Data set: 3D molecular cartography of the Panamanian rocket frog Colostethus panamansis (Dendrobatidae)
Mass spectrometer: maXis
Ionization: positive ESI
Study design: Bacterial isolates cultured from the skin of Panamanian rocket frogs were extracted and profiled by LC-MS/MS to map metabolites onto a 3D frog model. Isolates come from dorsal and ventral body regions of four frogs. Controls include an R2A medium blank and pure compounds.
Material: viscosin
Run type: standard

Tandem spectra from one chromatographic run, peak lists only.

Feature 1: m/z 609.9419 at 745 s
+++ [50-100%]: 355.0702, 117.0911, 593.3325 | ++ [15-50%]: 175.1327, 285.0119, 389.2470, 233.1736, 594.3386, 356.0696, 291.2171, 371.0961, 429.0844, 372.1103, 215.1469, 299.0632, 359.0379, 186.1246, 266.9988, 331.2044, 563.3824, 167.0543 | + [0-15%]: 517.2890, 286.0042, 292.2266, 115.0773, 313.1958, 224.0697, 223.0576, 373.0836, 505.3289, 207.0284, 445.2803, 255.1537, 607.4146, 545.3498, 168.1017

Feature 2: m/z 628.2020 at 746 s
+++ [50-100%]: 355.0696, 223.0625 | ++ [15-50%]: 299.0607, 285.0085, 356.0691, 225.0428, 281.0505, 359.0294, 357.0667, 266.9970, 371.1002 | + [0-15%]: 286.0096, 341.0165, 429.0886, 300.0591, 224.0648, 207.0315, 282.0504, 167.0548, 267.9989, 297.0811, 360.0333, 301.0613, 149.0450, 372.1023, 268.9876, 373.0844, 227.0329, 342.0174, 287.0093, 226.0430, 283.0456, 358.0688, 343.0133, 361.0276

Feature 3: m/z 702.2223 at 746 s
+++ [50-100%]: 355.0693 | ++ [15-50%]: 223.0632, 299.0607, 356.0699, 359.0283, 429.0887, 281.0500, 285.0098, 225.0417, 357.0673, 341.0159, 371.1016, 266.9969, 300.0615 | + [0-15%]: 287.0051, 297.0820, 430.0873, 301.0601, 445.1171, 149.0445, 372.0981, 360.0287, 343.0176, 373.0996, 224.0655, 167.0603, 342.0194, 361.0266, 286.0083, 267.9951, 207.0325, 431.0856, 283.0497, 268.9965, 415.0385, 226.0409

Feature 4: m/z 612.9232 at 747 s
+++ [50-100%]: 612.9147 | ++ [15-50%]: 355.0695 | + [0-15%]: 356.0723, 223.0637, 175.1315, 117.0891, 611.4158, 357.0659, 611.3907, 266.9969, 593.3349, 225.0436, 341.0158, 371.0992, 313.1987, 299.0589, 285.0092, 329.3257, 157.1009, 595.3275, 167.0534, 563.3939, 594.3436, 372.0982, 224.0659, 373.0920, 221.0806, 270.9935, 389.2463, 358.0771, 545.3730, 430.0913, 487.3259, 610.3950, 268.0015, 186.1198

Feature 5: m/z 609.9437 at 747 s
+++ [50-100%]: 355.0686, 175.1299 | ++ [15-50%]: 117.0901, 233.1720, 371.0952, 285.0082, 223.0651, 356.0723, 299.0648 | + [0-15%]: 266.9964, 595.3307, 359.0257, 313.1950, 373.0769, 593.3297, 429.0812, 225.0517, 505.3384, 389.2504, 517.2823, 594.3340, 341.0219, 173.1165, 357.0590, 186.1213, 286.0129, 430.0889, 282.0521, 329.3253, 447.2917, 281.0552, 371.2359, 239.0903, 488.3245, 331.2075, 244.1614

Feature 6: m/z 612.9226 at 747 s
+++ [50-100%]: 612.9174 | ++ [15-50%]: 355.0677 | + [0-15%]: 356.0698, 223.0622, 371.1031, 117.0919, 357.0653, 611.3862, 285.0125, 359.0284, 593.3358, 595.3341, 389.2479, 429.1053, 266.9960, 358.0674, 175.1306, 594.3317, 299.0674, 149.0434, 373.0873, 233.1777, 372.1016, 447.1125, 224.0610, 313.1969, 603.4229, 300.0612, 431.0912, 255.1564, 252.9801, 281.0500, 611.3339, 270.9879, 341.0195, 611.2933

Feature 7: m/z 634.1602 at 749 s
+++ [50-100%]: 357.0659, 358.0686, 301.0576, 356.0719 | ++ [15-50%]: 223.0604, 359.0649, 287.0054, 225.0605, 355.0680, 302.0565, 285.0110, 224.0639, 300.0621, 283.0502, 361.0242, 286.0121, 299.0616, 288.0050, 227.0432, 373.0912, 266.9972, 343.0187, 267.9990, 268.9914, 360.0291 | + [0-15%]: 281.0558, 344.0132, 269.9949, 226.0446, 226.0558, 360.0728, 282.0526, 284.0509, 209.0280, 305.0218, 362.0287

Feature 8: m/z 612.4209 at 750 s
+++ [50-100%]: 612.4155 | + [0-15%]: 355.0707, 593.3332, 117.0905, 389.2455, 356.0706, 313.1982, 447.2854, 594.3306, 266.9912, 255.1543, 175.1285, 595.3306, 331.2054, 341.0442, 358.0671, 115.0817, 285.0013, 329.3199, 505.3489, 214.9860, 488.3256, 563.3657, 99.0665, 226.0498, 604.4186, 186.1305

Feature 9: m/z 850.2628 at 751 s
+++ [50-100%]: 355.0689 | ++ [15-50%]: 371.1018, 356.0716, 223.0617, 429.0883, 359.0247, 299.0646, 357.0635, 281.0513 | + [0-15%]: 225.0436, 266.9953, 341.0147, 445.1181, 430.0893, 285.0051, 167.0518, 373.1000, 239.0949, 343.0185, 358.0630, 297.0845, 415.0284, 360.0298, 431.0848, 224.0646, 283.0404, 416.0334, 221.0858, 372.0937, 300.0578, 563.3784, 282.0553, 301.0627, 342.0213, 268.9918, 552.5128

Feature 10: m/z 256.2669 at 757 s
+++ [50-100%]: 210.1112, 212.1253 | ++ [15-50%]: 116.1045, 102.0879, 155.0669, 224.1518, 214.2138, 158.1517, 182.1126, 215.1241, 217.1199, 140.0702, 110.0952, 163.1449, 138.0896, 200.1136

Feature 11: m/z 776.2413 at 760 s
+++ [50-100%]: 355.0695 | ++ [15-50%]: 299.0629, 371.1013, 359.0288, 223.0629, 356.0706, 281.0479, 429.0862, 285.0099, 341.0161 | + [0-15%]: 300.0627, 357.0691, 225.0444, 286.0093, 297.0804, 372.1015, 373.0880, 360.0300, 342.0166, 431.0863, 430.0887, 282.0518, 224.0652, 415.0404, 446.1238, 207.0309, 361.0315, 445.1217, 167.0525, 267.0018, 254.9608, 238.9694, 301.0591, 503.1086, 149.0436, 759.5662

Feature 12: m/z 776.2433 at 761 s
+++ [50-100%]: 355.0670 | ++ [15-50%]: 299.0612, 356.0677, 359.0282, 223.0629, 285.0097, 429.0869, 281.0479, 371.1041, 341.0191, 372.1025 | + [0-15%]: 266.9974, 430.0886, 357.0680, 445.1213, 225.0424, 297.0832, 301.0534, 287.0054, 373.0956, 415.0352, 167.0534, 342.0191, 224.0650, 431.0828, 239.0889, 267.9961, 254.9598, 360.0343, 286.0068, 300.0625, 446.1210, 358.0639, 361.0312, 268.9785, 343.0099

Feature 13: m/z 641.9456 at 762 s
+++ [50-100%]: 117.0884, 175.1298, 233.1769 | ++ [15-50%]: 487.3206, 389.2464, 621.4073, 255.1606, 640.4174, 331.2147, 215.1464, 234.1735, 639.4042, 327.1347, 273.1750, 355.0719, 411.2547, 176.1395, 639.4396, 390.2540, 447.2749, 447.2986, 244.1589, 291.2080, 135.1157, 186.1264, 561.3428, 628.9672

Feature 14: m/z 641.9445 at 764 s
+++ [50-100%]: 641.9357 | + [0-15%]: 117.0901, 175.1315, 233.1695, 389.2516, 640.4195, 429.2792, 186.1199, 371.2387, 255.1572, 390.2609, 487.3327, 505.3307, 313.2027, 102.1346, 331.2097, 545.3614, 633.3100, 292.2192, 291.2135, 506.3480, 234.1724, 542.5786, 447.2850, 235.0657

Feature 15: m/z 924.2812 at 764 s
+++ [50-100%]: 355.0695 | ++ [15-50%]: 371.1008, 359.0284, 299.0562, 356.0715, 429.0919, 341.0147, 223.0629, 357.0676, 372.1004, 285.0096 | + [0-15%]: 373.0988, 281.0529, 297.0800, 266.9962, 415.0347, 360.0292, 445.1162, 361.0280, 430.0912, 286.0118, 167.0600, 225.0457, 224.0553, 282.0461, 221.0857, 287.0034, 300.0557, 446.1026, 503.1089, 431.0846, 358.0642, 149.0436, 343.0259, 416.0381, 374.0710

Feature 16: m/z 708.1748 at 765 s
+++ [50-100%]: 708.1736 | ++ [15-50%]: 357.0659, 356.0672, 355.0701, 285.0100, 361.0252, 358.0725, 223.0621, 301.0622, 360.0276, 299.0621 | + [0-15%]: 287.0107, 343.0228, 149.0476, 432.0845, 374.0897, 342.0170, 362.0281, 373.0983, 283.0496, 225.0527, 433.0862, 430.0898, 344.0100, 429.0798, 431.0802, 282.0462, 147.0659, 359.0750, 286.0191, 300.0549, 345.0145, 356.0126, 633.0776, 281.0530, 341.0143

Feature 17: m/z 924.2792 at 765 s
+++ [50-100%]: 355.0688 | ++ [15-50%]: 371.0986, 356.0721, 359.0290, 299.0592, 429.0853, 223.0631, 341.0189, 357.0691, 285.0105, 267.0003 | + [0-15%]: 225.0409, 372.0970, 360.0276, 281.0507, 431.0830, 445.1203, 297.0838, 300.0630, 430.0930, 361.0244, 373.0901, 167.0577, 149.0424, 147.0634, 417.0369, 287.0059, 503.1108, 447.1145, 221.0847, 342.0162, 157.1204, 282.0526, 224.0638, 319.2245, 920.2421

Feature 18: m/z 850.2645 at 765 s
+++ [50-100%]: 355.0685 | ++ [15-50%]: 359.0246, 299.0629, 356.0678, 429.0908, 371.0988, 357.0682, 223.0613, 281.0500 | + [0-15%]: 285.0092, 372.1022, 341.0244, 266.9949, 445.1201, 342.0164, 360.0259, 225.0394, 361.0264, 373.1053, 224.0657, 239.0996, 300.0670, 286.0215, 415.0365, 149.0435, 446.1284, 302.0550, 432.0741, 147.0677, 432.1034, 591.4993, 342.9997, 707.5213, 101.0711, 358.0688

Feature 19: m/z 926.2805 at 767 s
+++ [50-100%]: 355.0692, 299.0588 | ++ [15-50%]: 371.0998, 357.0695, 356.0702, 359.0310, 429.0910, 223.0653, 430.0943, 361.0226 | + [0-15%]: 341.0241, 372.1060, 281.0518, 224.0637, 266.9982, 297.0831, 445.1237, 286.0089, 285.0061, 300.0598, 373.0905, 149.0419, 360.0241, 301.0612, 923.7482, 446.1209, 342.0276, 431.0815, 167.0560, 375.0971, 283.0553, 505.1033, 227.0399, 447.1065, 225.0502, 371.2401

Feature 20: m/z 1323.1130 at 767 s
+++ [50-100%]: 1323.1096, 554.0051 | + [0-15%]: 555.0103, 556.0042, 643.0554, 1319.1617, 686.0753, 642.0583, 554.8051, 951.6801, 555.4962, 1320.1265, 272.1876, 1320.1914, 123.0911, 435.2604

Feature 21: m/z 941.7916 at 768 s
+++ [50-100%]: 941.7792 | + [0-15%]: 643.5250, 371.1013, 657.5029, 621.5500, 593.3399, 355.0678, 622.5563, 299.0641, 644.5406, 940.2094, 281.0493, 356.0688, 191.0580, 537.3392, 151.1592, 604.5401, 939.2089, 321.2276, 225.0418, 596.3459, 594.3336, 339.3117, 636.5536, 476.2958, 287.0002, 297.0695, 223.1045, 937.8060, 636.5227, 720.4465, 125.0931, 295.1160, 321.2070, 424.1979, 553.8705

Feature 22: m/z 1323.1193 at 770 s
+++ [50-100%]: 1323.1123 | ++ [15-50%]: 554.0078 | + [0-15%]: 555.0186, 556.0074, 1320.1517, 1319.1495, 642.0593, 687.0895, 686.0920, 644.0421, 1318.1285, 554.9755, 419.7096, 1317.9253, 553.2372, 600.0275, 621.0162, 665.0544, 1249.3411, 468.1166

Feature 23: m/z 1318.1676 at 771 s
+++ [50-100%]: 554.0085 | ++ [15-50%]: 1318.1501 | + [0-15%]: 555.0159, 642.0637, 686.0884, 556.0042, 598.0459, 687.0931

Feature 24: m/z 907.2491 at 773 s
+++ [50-100%]: 907.2358 | ++ [15-50%]: 211.1118 | + [0-15%]: 212.1119, 887.2625, 886.2591, 233.0239, 234.0295, 676.1711, 888.2573, 235.0268, 871.7366, 289.2096, 355.0830, 583.8764, 716.1831, 300.0600, 299.0685, 210.1102, 371.1057, 187.0689, 197.0724, 241.0932, 591.5108, 904.6385, 631.5038, 823.3030, 677.1560, 630.4819, 275.0579, 484.1552, 554.0090, 577.5215, 303.0355, 831.5436, 552.4918, 445.2827

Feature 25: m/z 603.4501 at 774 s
+++ [50-100%]: 603.4443 | + [0-15%]: 601.4531, 210.1299, 601.5147, 543.3286, 601.2784, 263.2533, 177.1075, 541.2635, 238.1939, 325.1668, 313.1368, 171.1390, 382.0986, 294.1679, 584.9440, 234.9872, 193.1182, 234.0357

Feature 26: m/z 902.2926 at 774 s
+++ [50-100%]: 211.1112 | ++ [15-50%]: 885.2536, 233.0257, 886.2574 | + [0-15%]: 212.1148, 273.0590, 675.1431, 887.2564, 715.1777, 234.0248, 379.1715, 241.0834, 716.1810, 483.1617, 651.2150

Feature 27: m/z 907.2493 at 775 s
+++ [50-100%]: 907.2368 | ++ [15-50%]: 211.1102 | + [0-15%]: 233.0248, 212.1151, 887.2558, 886.2579, 234.0302, 888.2411, 235.0272, 356.0824, 379.1720, 872.7444, 313.2765, 593.5313, 195.0747, 871.7446, 355.0744, 716.1939, 197.0694, 167.0619, 871.7139, 863.8195, 867.6606, 676.1445, 495.1000, 186.1282, 443.1215, 823.2948, 717.1699, 822.3364, 341.0121, 822.2921, 904.1622, 484.1676, 445.1312, 904.3943

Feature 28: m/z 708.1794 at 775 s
+++ [50-100%]: 708.1732 | ++ [15-50%]: 357.0687, 356.0703 | + [0-15%]: 355.0673, 358.0682, 223.0636, 301.0598, 361.0263, 300.0647, 287.0061, 299.0608, 225.0595, 285.0091, 359.0684, 359.0259, 342.0198, 374.1027, 343.0089, 362.0248, 360.0233, 373.0989, 345.0103, 267.9992, 282.0513, 372.1060, 431.0860, 302.0636, 227.0436, 266.9974, 286.0047, 167.0507, 375.1043, 281.0498, 226.0456, 432.0819, 269.0036

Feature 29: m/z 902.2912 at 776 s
+++ [50-100%]: 211.1113 | ++ [15-50%]: 885.2534, 233.0264, 886.2603 | + [0-15%]: 212.1124, 898.7719, 379.1689, 887.2620, 675.1594, 899.7653, 715.1877, 234.0314, 273.0556, 716.1732, 898.7226, 241.0812, 651.2094, 677.1538, 676.1606, 611.1968, 821.3101, 443.1156, 410.1454, 168.1017, 575.4893, 900.7679

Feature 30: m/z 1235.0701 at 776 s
+++ [50-100%]: 217.0685, 138.0914, 555.0110, 342.1346, 175.1671, 737.1053 | ++ [15-50%]: 556.0035, 111.0480, 465.3385
